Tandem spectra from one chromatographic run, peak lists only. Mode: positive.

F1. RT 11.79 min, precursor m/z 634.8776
m/z I(rel)
90.9811 100
123.0264 96
158.9645 585
200.9695 109
222.9760 92
226.9510 999
227.9584 184
231.0120 107
294.9421 123
295.9363 88
304.2765 88
311.3053 100
329.1976 94
362.9267 776
363.9365 90
375.1976 130
377.1045 96
411.3622 92
430.9140 615
431.9284 92
435.1802 96
485.7961 100
496.9357 92
498.9009 249
499.9261 88
569.3354 140
632.4399 105
633.3489 98

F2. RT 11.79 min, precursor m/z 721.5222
m/z I(rel)
158.9667 33
214.1580 32
226.9495 45
242.9293 33
245.0776 40
265.9660 40
292.2377 32
314.0892 67
332.1400 33
430.9195 42
485.3224 34
532.6822 33
539.2712 38
545.4173 37
631.6071 36
634.8776 40
657.3768 38
681.4759 39
684.3193 42
685.4366 999
686.4395 118
688.4689 33
717.5735 74
718.8175 172
719.4249 69
719.4858 38
719.8163 96
721.5244 354

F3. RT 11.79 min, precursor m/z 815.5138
m/z I(rel)
134.0947 94
136.1136 311
137.1057 94
150.1275 850
151.1326 170
200.9552 86
201.0711 92
226.9514 239
304.2071 106
337.8519 100
379.9218 96
395.1206 94
430.9132 84
477.1665 100
479.8528 94
485.2836 188
497.3395 118
498.9117 100
524.8380 86
539.2482 92
566.7998 82
566.8756 88
592.8066 82
597.4095 127
614.8414 84
659.4276 92
797.6513 100
815.5119 999

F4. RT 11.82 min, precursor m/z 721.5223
m/z I(rel)
174.9335 74
198.9582 74
226.9518 249
235.0784 86
245.9520 74
247.2115 79
269.2949 76
270.3084 83
311.1172 79
317.9224 76
352.9069 110
356.2875 77
362.9254 74
382.8638 74
429.3134 91
447.9021 104
454.9563 89
525.3103 99
583.8871 180
685.4424 999
686.4362 125
717.8036 116
718.4530 111
718.5344 141
718.8192 583
719.5341 93
719.8230 281
721.5264 329

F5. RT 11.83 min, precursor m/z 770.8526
m/z I(rel)
77.1115 68
108.0784 76
158.9658 134
197.9767 79
213.0448 70
214.1182 70
226.9523 999
227.9544 75
235.0020 78
235.0905 72
294.9457 67
300.0226 73
341.2127 64
362.9295 363
366.9678 65
401.9404 76
430.9144 380
438.0254 68
469.9280 90
498.8997 308
499.9120 107
534.8365 68
566.8865 279
634.8793 159
701.3901 79
747.0990 75
750.1867 86
768.5262 132

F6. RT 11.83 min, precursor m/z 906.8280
m/z I(rel)
150.1284 86
158.9688 211
226.9530 999
265.9542 78
294.9421 164
362.9298 236
430.9160 142
466.8387 86
469.9228 78
492.2580 97
494.5718 99
498.9060 167
520.2411 178
553.2613 89
566.9634 81
591.2596 106
605.9093 89
606.2814 102
634.8793 173
702.8640 259
730.5774 83
743.4260 86
770.8679 157
771.8463 107
838.8418 91
869.5480 127
903.5753 332
904.5731 282

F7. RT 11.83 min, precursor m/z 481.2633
m/z I(rel)
165.1244 47
171.0565 49
189.0183 50
226.2522 52
226.9456 35
228.0490 51
246.1142 48
251.1890 47
254.1502 52
254.2822 94
262.1122 46
265.9672 60
293.2389 41
344.1344 41
349.1855 58
375.2070 49
385.2390 59
397.1466 40
423.2071 40
441.2913 136
442.2977 51
464.5237 35
478.2416 57
478.5490 39
479.5348 35
481.2664 999

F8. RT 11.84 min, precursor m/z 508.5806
m/z I(rel)
142.0558 89
155.0701 100
179.1013 83
200.9535 95
209.0404 89
215.0832 106
226.2582 85
254.2866 82
256.2949 82
258.3109 78
265.9615 83
306.8977 76
311.9391 91
345.2170 93
362.9527 87
382.1863 76
383.2097 85
437.2346 252
438.2415 133
441.3010 74
450.8729 85
464.5135 85
470.3414 89
502.0244 95
505.2624 139
505.3367 115
506.4377 109
508.5844 999

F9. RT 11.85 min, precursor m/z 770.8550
m/z I(rel)
158.9647 177
189.0477 62
226.9530 999
228.9587 97
229.0832 64
265.9618 91
277.2955 72
294.9368 96
321.0980 78
325.1335 62
353.0947 79
362.9240 323
413.2215 71
430.9136 254
431.9190 97
469.9281 86
498.9048 312
545.3201 60
566.8914 279
634.8674 187
635.8752 105
637.4533 61
679.3712 67
702.3991 61
702.8631 109
719.8444 71
767.5419 69
770.8547 76

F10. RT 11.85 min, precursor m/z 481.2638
m/z I(rel)
107.0123 76
118.9590 68
174.9406 76
177.1112 76
197.0921 119
226.9613 91
242.2816 77
281.9114 66
311.2177 77
325.3741 85
345.0050 76
349.1802 68
365.1805 66
371.1647 81
382.9284 94
391.9150 68
395.1248 68
439.4536 77
441.3058 142
464.5179 79
466.5274 83
478.3893 83
478.4938 68
479.2143 72
479.2508 164
479.2952 98
479.3257 70
481.2630 999

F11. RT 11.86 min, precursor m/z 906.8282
m/z I(rel)
129.9891 101
158.9649 115
185.0518 89
209.0338 101
226.9528 999
247.1197 87
265.9560 87
297.0297 111
362.9258 261
424.7833 91
430.9115 272
460.2226 140
498.9117 118
519.2541 115
520.2397 122
566.8813 115
607.2736 95
615.5200 97
619.6351 91
634.8779 118
678.1008 107
702.8638 219
770.8494 282
826.5709 105
843.5026 116
903.5714 632
903.9360 91
904.5717 298

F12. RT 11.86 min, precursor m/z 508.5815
m/z I(rel)
158.9658 253
199.1006 125
226.2633 130
226.9486 269
246.1039 144
254.2878 128
256.2700 167
257.3225 155
259.1103 133
284.2884 114
301.2189 133
371.9627 117
392.8809 183
414.7766 155
419.2270 117
421.2136 266
422.2193 117
427.1782 128
428.1784 139
437.2576 222
438.2351 217
442.3018 161
461.2590 128
464.2775 133
469.3336 133
470.2231 136
506.5637 117
508.5775 999

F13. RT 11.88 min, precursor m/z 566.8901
m/z I(rel)
66.9696 117
90.9732 130
107.9672 107
158.9649 810
201.0761 135
226.9519 999
270.3029 132
282.3132 199
292.9591 102
294.9363 478
328.3268 105
362.9267 852
429.5038 112
430.9115 655
506.5547 112
507.3075 120
520.5953 125
521.5903 172
523.5645 189
524.5900 105
532.3523 135
535.5691 120
563.5095 130
563.6276 150
564.3274 130
564.4811 122
565.2801 107
565.3377 267

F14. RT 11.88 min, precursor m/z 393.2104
m/z I(rel)
156.9856 28
158.9639 42
166.0887 39
167.0082 34
191.0829 30
226.9522 103
255.0533 35
285.1073 27
329.0738 31
329.2074 28
353.0125 38
390.2646 35
391.1960 46
393.2086 999

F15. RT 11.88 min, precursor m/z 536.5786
m/z I(rel)
121.0997 111
122.0961 88
156.9632 111
158.9656 93
162.0912 93
171.0604 101
215.1253 109
226.9500 252
232.9817 97
241.2006 90
265.9607 425
268.9551 93
282.3168 200
284.2967 223
301.2108 135
315.1543 95
399.2405 93
456.2993 101
478.5267 99
491.1478 114
492.5541 118
499.4618 116
533.5652 126
533.8824 95
534.3658 90
534.5461 88
534.8370 154
536.5765 999

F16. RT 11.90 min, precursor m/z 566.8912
m/z I(rel)
129.9848 76
158.9643 331
159.9694 85
167.1083 78
226.9504 999
254.2780 80
259.0736 78
282.3135 149
283.3185 78
284.2924 85
294.9380 333
362.9252 707
363.9308 103
430.9144 184
465.2360 87
469.1939 78
480.5439 87
483.2177 99
485.3727 83
493.5627 101
520.5773 142
529.3224 83
530.3212 94
532.3627 89
563.3622 94
563.4850 89
564.3118 92
565.3384 197

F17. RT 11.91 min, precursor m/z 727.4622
m/z I(rel)
226.9517 171
228.1370 66
303.1893 51
312.2315 58
320.8599 106
320.9500 53
359.2392 59
366.9454 58
367.1932 56
421.8817 53
458.3459 55
459.0193 53
473.2637 56
473.2984 53
547.0194 55
554.2631 53
616.3069 55
657.3528 53
658.4179 53
683.3261 53
685.4336 602
685.6120 67
686.4338 136
687.4402 119
688.4447 85
699.5128 63
724.4561 61
727.4602 999

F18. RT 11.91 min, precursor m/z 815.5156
m/z I(rel)
135.0040 100
150.1294 130
151.1309 112
168.1907 88
200.9488 86
226.9493 467
228.9645 124
270.9808 96
294.9393 151
299.9749 90
308.1548 80
460.8889 102
470.9242 96
474.9322 98
495.5854 84
498.9007 88
501.3042 86
508.9398 104
530.4174 84
541.8183 82
542.3837 86
685.4192 82
747.4317 88
812.6237 88
812.7598 90
813.4295 100
813.5263 86
815.5071 999

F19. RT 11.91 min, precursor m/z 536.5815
m/z I(rel)
97.1001 110
108.0788 91
129.9892 97
145.1023 91
158.9652 91
173.0756 106
184.8965 104
197.9749 108
226.9549 106
265.9595 287
266.9727 91
282.3138 158
284.2918 218
285.2985 108
286.3382 88
299.9060 99
304.9732 88
333.9521 93
334.1386 104
337.1409 97
423.1909 112
433.2234 91
483.5372 91
504.3122 104
518.4216 106
533.5495 134
534.8316 155
536.5735 999

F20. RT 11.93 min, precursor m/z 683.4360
m/z I(rel)
158.9669 85
159.9657 53
170.0961 58
184.8345 55
219.1764 49
226.9465 76
227.9721 55
231.8409 67
244.9273 56
286.3185 46
311.2938 47
430.9101 47
495.2573 70
495.4933 51
507.3076 46
523.6014 67
613.3409 72
619.3802 47
650.4611 51
663.4642 47
664.4488 46
679.4898 46
679.5683 49
680.4714 55
681.4744 53
681.5355 46
681.8818 70
683.4334 999

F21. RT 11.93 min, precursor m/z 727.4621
m/z I(rel)
130.0463 52
158.9629 103
202.9885 61
225.1083 56
226.9577 56
227.9601 54
276.1225 54
294.9365 50
298.2785 52
336.9260 52
385.1814 56
430.9127 49
444.2086 65
469.9193 66
524.8273 54
564.3085 55
566.8859 62
574.5098 49
625.6072 52
685.4367 304
686.4360 145
704.4604 52
708.1154 53
725.3994 63
725.5118 88
725.5784 82
725.6553 53
727.4634 999

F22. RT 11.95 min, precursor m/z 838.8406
m/z I(rel)
158.9639 350
191.9948 120
226.9528 999
227.9494 95
254.0152 91
255.2347 88
265.9615 193
296.9430 77
305.9514 77
359.8741 83
362.9269 352
368.9467 81
426.4079 88
430.9160 294
432.2970 77
498.9042 151
538.7617 81
566.8932 524
568.8710 97
634.8755 368
636.8685 102
643.3996 77
657.3663 90
702.8632 199
703.8690 114
770.8547 125
771.4983 114
838.8449 91

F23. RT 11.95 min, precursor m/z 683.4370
m/z I(rel)
173.0839 47
226.9520 115
243.9442 52
251.1305 51
252.8745 52
265.9848 47
293.2028 49
311.3010 48
347.9714 51
377.0495 49
379.9172 47
408.1020 54
430.9178 82
447.9080 79
461.1678 55
462.9347 58
468.4969 49
495.2632 52
547.3373 48
597.3350 76
613.3336 139
614.3367 51
666.5544 52
676.3584 49
681.3942 62
681.4538 54
681.7730 52
683.4331 999

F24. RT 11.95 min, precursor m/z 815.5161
m/z I(rel)
109.0994 64
114.0671 64
117.0732 79
130.0691 71
158.9637 205
197.9698 85
226.9498 335
227.9064 105
243.9411 84
311.1290 69
341.0560 67
362.9274 149
391.9137 69
419.0056 66
424.8476 69
464.3060 69
504.4251 71
520.5685 71
543.3866 72
576.5394 67
583.8839 84
593.5275 66
638.9345 72
749.5330 79
810.8394 66
811.7238 72
812.7277 66
815.5118 999

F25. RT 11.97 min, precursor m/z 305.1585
m/z I(rel)
112.1344 219
149.0340 245
161.1335 213
167.0205 250
197.8273 239
220.0076 219
233.1599 213
234.9841 255
237.2536 219
239.0106 203
262.1609 239
303.1850 999

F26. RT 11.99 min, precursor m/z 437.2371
m/z I(rel)
165.0879 488
227.2113 500
252.9966 466
253.2500 422
268.1338 422
271.2363 444
287.2560 399
299.0730 555
334.0147 510
347.2745 577
369.3315 444
371.3312 766
372.3466 322
406.4279 621
417.4489 588
430.2028 455
434.3517 455
434.4996 865
435.4011 333
435.4375 999
435.4925 477

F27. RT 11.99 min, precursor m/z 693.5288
m/z I(rel)
159.0401 161
199.1848 150
219.0282 187
227.0620 282
299.0558 172
317.2575 146
363.1103 135
371.1740 143
379.2797 154
379.4309 157
421.1026 146
431.1049 143
448.1327 297
450.7240 154
469.4647 143
486.0514 143
491.3633 168
499.1285 139
504.5002 165
525.5415 143
555.1792 220
558.0395 172
560.5536 139
607.6566 143
689.9391 139
691.1184 999
691.7969 264
691.9151 278

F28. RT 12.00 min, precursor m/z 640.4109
m/z I(rel)
122.1530 371
130.0479 485
159.0412 857
199.2017 381
217.0235 400
227.0583 771
234.1168 428
266.0905 466
285.1175 447
297.0933 514
301.1042 428
331.1176 390
347.3487 552
431.1323 457
437.1551 400
448.1208 447
538.1209 447
543.7325 419
569.5845 999
571.1612 409
575.7708 381
589.7654 447
621.0333 409
622.2394 400
636.8796 400
637.9803 542
638.6396 533
638.8236 438

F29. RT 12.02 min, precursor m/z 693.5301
m/z I(rel)
122.1277 345
130.0185 284
200.9946 278
204.1335 284
216.1095 284
218.9719 284
227.0083 278
242.9827 259
271.0523 358
273.0485 284
279.2671 253
311.3695 555
363.0153 284
405.0008 284
419.0162 271
421.0042 358
424.9986 284
488.9919 278
490.9835 284
505.3510 271
511.0813 271
561.5015 240
590.5116 253
613.4892 253
625.5432 253
690.9493 999
691.7625 352
691.9558 955

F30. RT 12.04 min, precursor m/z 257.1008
m/z I(rel)
120.9882 54
127.0116 84
133.0872 84
186.0842 67
221.1426 50
227.0417 68
239.1528 62
244.1308 65
255.1815 68
257.0990 999

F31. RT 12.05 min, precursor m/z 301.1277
m/z I(rel)
184.8875 74
232.9759 74
233.1552 84
235.0767 80
262.2168 80
299.1750 127
301.1268 999

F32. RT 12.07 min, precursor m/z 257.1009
m/z I(rel)
169.0447 63
187.0555 71
196.1379 87
255.1183 78
255.1495 77
257.1007 999

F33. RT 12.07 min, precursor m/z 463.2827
m/z I(rel)
72.0231 118
158.9689 350
168.8918 158
214.2528 161
225.0886 118
226.9527 526
238.2498 130
242.2894 213
243.1346 121
243.2867 127
245.1030 124
257.9522 121
270.3232 130
291.2376 155
293.1711 127
325.0730 121
325.0981 148
375.7538 111
393.2177 269
397.0941 139
415.1887 148
422.7927 114
454.9678 124
459.7861 139
459.9270 118
460.4436 133
461.3427 130
463.2781 999

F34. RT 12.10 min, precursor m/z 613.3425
m/z I(rel)
135.0072 112
173.0321 80
203.1056 86
226.9465 82
255.2343 92
265.9630 128
282.3103 84
282.9852 76
284.2690 76
297.3283 88
299.2292 88
305.2358 82
310.3351 88
311.3337 96
406.7857 92
433.1141 74
481.2586 78
520.5723 90
520.6111 98
572.6055 94
605.9144 84
610.4988 80
610.6825 114
611.2416 82
611.3708 84
611.4326 84
611.4894 193
613.3411 999

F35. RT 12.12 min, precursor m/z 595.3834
m/z I(rel)
120.9901 71
164.1423 57
226.9507 127
243.1268 116
254.2849 67
261.0990 63
282.3111 57
294.9497 81
356.3931 63
467.5271 74
492.5467 86
507.5535 70
513.3046 58
524.3204 62
525.2906 182
526.2851 100
528.1556 77
528.5033 59
531.2338 59
538.6085 85
548.3005 65
550.3203 65
551.2498 58
555.4493 65
591.6464 58
592.6470 61
593.6669 58
595.3785 999

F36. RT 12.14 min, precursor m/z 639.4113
m/z I(rel)
129.9848 107
158.9610 58
161.0586 62
197.9813 77
218.9277 56
226.9484 114
231.0804 74
260.1253 60
265.9628 58
282.3075 62
284.2672 67
293.1815 59
303.1268 58
311.2985 81
314.9664 59
363.9243 67
365.1631 59
434.9275 63
463.1603 62
499.9146 60
503.8204 75
514.2606 62
569.3080 269
571.9543 72
573.7931 59
605.3521 81
637.3019 64
639.4048 999

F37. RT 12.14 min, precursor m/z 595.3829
m/z I(rel)
156.0714 76
226.9594 86
231.0864 73
259.1247 70
269.3216 98
283.3256 81
284.3008 78
287.1570 85
287.9940 71
320.8679 106
331.1669 83
349.1855 103
408.4547 83
430.9213 70
434.2843 73
464.5082 76
471.2220 88
492.5426 120
525.2861 101
525.3293 93
559.8151 75
562.8519 78
563.3667 70
591.4572 86
592.4644 108
592.5063 90
593.4323 136
595.3792 999

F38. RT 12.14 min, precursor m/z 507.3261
m/z I(rel)
112.0521 100
135.0040 70
212.2417 70
256.2652 72
256.3003 75
256.9539 70
270.3140 119
284.3477 80
301.9671 82
304.9723 69
306.9072 88
381.1833 83
424.1657 103
437.2315 196
437.3091 78
438.2365 126
439.1548 69
441.2935 226
449.8042 70
459.2665 70
469.3324 90
475.3094 72
504.7679 85
505.2778 78
505.3428 82
505.4619 74
505.5373 93
507.3303 999

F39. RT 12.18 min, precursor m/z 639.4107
m/z I(rel)
117.8624 52
129.9870 102
149.1287 53
219.0043 53
226.9522 169
227.9506 49
265.9638 76
282.3242 51
283.2628 74
294.9563 48
312.3087 50
362.9195 67
372.9591 55
401.9365 56
404.9347 61
469.2971 49
504.9464 64
569.3251 126
570.3229 75
591.8203 61
617.8986 47
634.8842 46
636.3143 55
636.4750 46
637.3970 46
637.5189 71
637.5592 64
639.4067 999

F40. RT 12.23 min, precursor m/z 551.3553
m/z I(rel)
130.0169 278
142.1032 324
162.9855 272
181.9890 233
205.1816 284
227.0082 261
252.9701 272
256.3148 227
266.0261 460
334.8036 250
347.0790 278
353.1798 363
363.0411 290
364.2786 256
419.0260 278
443.4978 238
447.3333 227
453.3046 329
455.7164 295
481.3795 999
482.3875 358
492.6613 267
493.6679 352
503.3546 250
548.9788 244
549.4574 267
549.6119 352
549.7369 250

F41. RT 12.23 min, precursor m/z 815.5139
m/z I(rel)
150.1626 380
159.0027 188
177.1558 215
227.0063 999
295.2434 206
337.0327 197
337.2175 247
341.1416 192
353.3145 202
363.0175 321
402.0382 234
405.0091 202
415.3007 224
431.0176 211
456.9665 192
494.6799 188
522.7169 238
537.3765 197
541.0048 192
541.0650 197
599.5579 192
611.0516 188
616.0364 197
616.6788 192
675.7134 243
677.5411 238
813.8539 316
813.9277 192

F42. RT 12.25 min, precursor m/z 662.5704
m/z I(rel)
91.0227 277
122.1549 248
152.1454 333
159.0394 355
180.1808 288
184.9776 463
225.2824 277
227.0617 942
250.2959 294
253.0910 277
322.0153 294
322.3899 999
339.3983 277
431.1210 503
491.6534 339
491.7064 282
499.1436 457
518.6952 503
532.7163 254
538.1612 311
560.7378 739
591.7867 418
609.1872 260
644.8657 355
646.8767 339
658.7103 271
659.6857 615
659.7976 339

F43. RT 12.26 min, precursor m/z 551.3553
m/z I(rel)
127.1175 458
139.1391 302
159.0325 246
170.1805 262
200.2027 274
203.2025 251
209.0616 212
217.1725 235
217.2165 262
242.2423 218
243.2440 212
245.2228 235
283.0834 218
288.2854 246
309.2937 279
358.4057 246
403.1335 223
431.1272 402
441.5062 257
481.4931 999
521.8323 262
535.7578 218
548.6163 302
548.8104 279
549.5727 218
549.6221 274
549.7586 369
549.8334 341

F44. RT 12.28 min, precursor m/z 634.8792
m/z I(rel)
113.1101 70
159.0418 410
184.9754 65
185.2084 82
191.2002 82
227.0623 999
291.3295 67
295.0860 171
296.1129 67
325.2250 68
334.1240 80
363.1015 536
364.1071 135
375.4398 72
431.1236 520
432.1252 113
434.1470 79
465.4363 74
469.4735 77
484.4247 77
499.1422 186
520.8474 68
555.0950 86
568.1633 77
569.5877 251
590.4960 87
628.6722 67
632.8076 84

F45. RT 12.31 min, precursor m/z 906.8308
m/z I(rel)
159.0047 263
227.0072 999
228.0133 90
266.0287 76
309.1986 80
363.0148 293
431.0135 290
474.3495 120
494.6828 104
499.0211 106
515.3665 109
531.3675 125
555.3873 128
567.0260 76
576.3947 76
606.4330 92
624.4344 76
635.0302 198
636.4443 115
661.4529 223
662.4626 157
703.0344 136
771.0426 282
773.8476 94
886.7759 80
903.7857 352
904.7848 242
904.9998 111

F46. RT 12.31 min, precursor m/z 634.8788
m/z I(rel)
155.1088 69
158.1405 64
159.0025 263
199.0412 86
199.1535 69
227.0065 999
228.0047 123
282.1055 64
295.0059 68
315.9625 59
336.2148 59
352.0812 59
363.0145 420
367.0346 87
429.0055 75
431.0166 891
432.0190 84
432.0508 64
438.3070 81
475.4279 71
487.2291 77
496.4109 64
499.0219 111
503.1616 61
570.4445 96
588.7483 61
592.4441 59
600.0458 67

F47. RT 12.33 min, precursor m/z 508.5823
m/z I(rel)
137.0958 47
203.0620 59
226.9003 44
226.9592 50
227.2633 47
254.2793 97
256.2963 77
265.9600 52
271.3180 44
287.1371 46
381.1763 52
383.1992 47
391.7354 47
399.2243 44
437.2343 87
438.2257 45
442.3127 47
445.3037 49
463.2380 44
464.5111 44
469.3494 66
492.5081 58
497.3109 50
500.2267 49
506.3303 63
506.5632 72
506.6707 52
508.5787 999

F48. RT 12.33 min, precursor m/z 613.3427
m/z I(rel)
122.0961 96
135.0134 92
158.9648 193
226.9547 151
255.0594 81
282.3221 74
283.3216 78
304.9700 83
315.0586 73
327.0656 73
331.1383 97
343.1943 101
345.0292 74
380.9157 69
393.2341 89
401.9490 83
420.8443 80
481.1684 87
524.3617 80
541.2629 81
568.8985 119
584.3591 74
609.6746 83
610.3898 76
610.6826 85
611.5208 81
611.6654 71
613.3414 999

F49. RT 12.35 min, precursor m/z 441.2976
m/z I(rel)
132.9881 82
197.9748 70
216.9181 80
226.9600 67
263.1611 74
304.9696 91
306.9400 96
311.1737 74
329.1345 85
357.1742 65
371.2246 63
391.3218 67
401.0153 76
406.7068 65
436.2193 65
438.2376 156
438.2960 85
438.4907 69
439.2354 228
439.2873 54
439.3412 137
441.2945 999

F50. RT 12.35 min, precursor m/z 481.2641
m/z I(rel)
128.9476 75
145.9594 78
156.1435 66
187.0569 60
242.1067 60
243.9310 61
244.2948 60
254.2811 105
261.1213 58
270.2958 73
289.2350 54
317.1673 87
348.0781 67
348.4198 52
375.2072 64
437.3299 63
441.2923 214
442.3126 63
445.2611 70
464.5277 61
478.2310 48
478.2745 70
479.1834 78
479.2755 64
479.3979 70
479.5363 85
481.2617 999

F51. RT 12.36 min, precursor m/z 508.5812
m/z I(rel)
129.9898 48
132.9858 64
156.0689 60
226.9600 54
243.1204 56
263.2095 54
284.3008 59
305.1539 115
331.1741 58
332.1310 73
356.4003 46
381.1716 56
391.1998 60
402.7868 61
437.2354 83
440.2858 64
441.0295 61
441.2904 164
442.2932 55
442.9651 54
461.2776 59
467.3933 74
469.3445 46
476.2775 55
504.3432 56
504.8529 53
506.5259 94
508.5799 999

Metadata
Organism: Cyanobacteria
Instrument: maXis
Preparation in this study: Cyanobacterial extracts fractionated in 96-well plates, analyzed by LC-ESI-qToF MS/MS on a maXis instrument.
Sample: method: LC-ESI-qToF MS/MS, maXis
Title: Cyanobacteria
Repository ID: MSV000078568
